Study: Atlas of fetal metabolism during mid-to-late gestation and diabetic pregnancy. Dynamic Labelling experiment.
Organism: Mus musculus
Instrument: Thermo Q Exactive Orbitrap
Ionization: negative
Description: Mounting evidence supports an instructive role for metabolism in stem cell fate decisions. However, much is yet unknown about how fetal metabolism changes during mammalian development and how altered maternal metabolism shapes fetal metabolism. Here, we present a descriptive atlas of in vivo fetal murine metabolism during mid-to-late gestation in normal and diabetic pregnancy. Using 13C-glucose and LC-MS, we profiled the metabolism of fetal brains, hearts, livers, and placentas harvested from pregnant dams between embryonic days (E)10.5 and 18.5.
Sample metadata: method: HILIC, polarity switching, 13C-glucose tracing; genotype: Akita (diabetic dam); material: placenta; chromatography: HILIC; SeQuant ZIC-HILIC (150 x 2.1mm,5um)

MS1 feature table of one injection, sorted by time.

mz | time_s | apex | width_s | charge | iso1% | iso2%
238.9278 | 569 | 1.8e4 | 42 | - | - | -
220.9171 | 569 | 1.7e4 | 58 | - | - | -
288.0827 | 569 | 1.7e4 | 14 | - | - | -
237.9308 | 569 | 1.7e4 | 42 | - | - | -
587.1309 | 569 | 1.7e4 | 14 | - | - | -
785.1701 | 569 | 1.6e4 | 17 | - | - | -
807.1523 | 569 | 1.4e4 | 14 | - | - | -
221.0652 | 569 | 1.3e4 | 17 | - | - | -
425.1278 | 569 | 1.1e4 | 17 | - | - | -
166.0452 | 569 | 1.1e4 | 24 | - | - | -
330.8786 | 569 | 1.1e4 | 35 | - | - | -
146.9858 | 569 | 9.3e3 | 35 | - | - | -
742.0651 | 572 | 1.6e5 | 18 | 1 | 26 | -
162.9589 | 572 | 1.5e5 | 41 | - | - | -
188.9378 | 572 | 1.3e5 | 52 | - | - | -
309.5052 | 572 | 8.7e4 | 18 | - | - | -
216.9328 | 572 | 3.3e4 | 14 | - | - | -
277.9234 | 572 | 2.4e4 | 38 | - | - | -
350.8683 | 572 | 2.2e4 | 38 | - | - | -
256.9257 | 572 | 2.1e4 | 14 | - | - | -
709.1748 | 572 | 1.5e4 | 17 | - | - | -
298.9122 | 572 | 1.4e4 | 31 | - | - | -
671.2315 | 572 | 1.4e4 | 17 | - | - | -
194.9386 | 572 | 1.3e4 | 35 | - | - | -
417.9735 | 572 | 1.1e4 | 17 | - | - | -
416.8405 | 572 | 1.1e4 | 21 | - | - | -
386.8451 | 572 | 1.0e4 | 24 | - | - | -
228.9305 | 576 | 2.0e5 | 45 | - | - | -
232.9233 | 576 | 1.4e5 | 41 | - | - | -
274.1397 | 576 | 5.8e4 | 18 | - | - | -
294.9023 | 576 | 5.6e4 | 45 | - | - | -
334.8947 | 576 | 5.0e4 | 38 | - | - | -
150.9609 | 576 | 2.5e4 | 14 | - | - | -
338.0648 | 576 | 2.4e4 | 14 | - | - | -
312.9127 | 576 | 2.3e4 | 38 | - | - | -
233.9229 | 576 | 2.2e4 | 31 | - | - | -
377.9810 | 576 | 2.2e4 | 35 | - | - | -
320.8940 | 576 | 1.8e4 | 31 | - | - | -
268.9233 | 576 | 1.8e4 | 42 | - | - | -
280.9018 | 576 | 1.4e4 | 24 | - | - | -
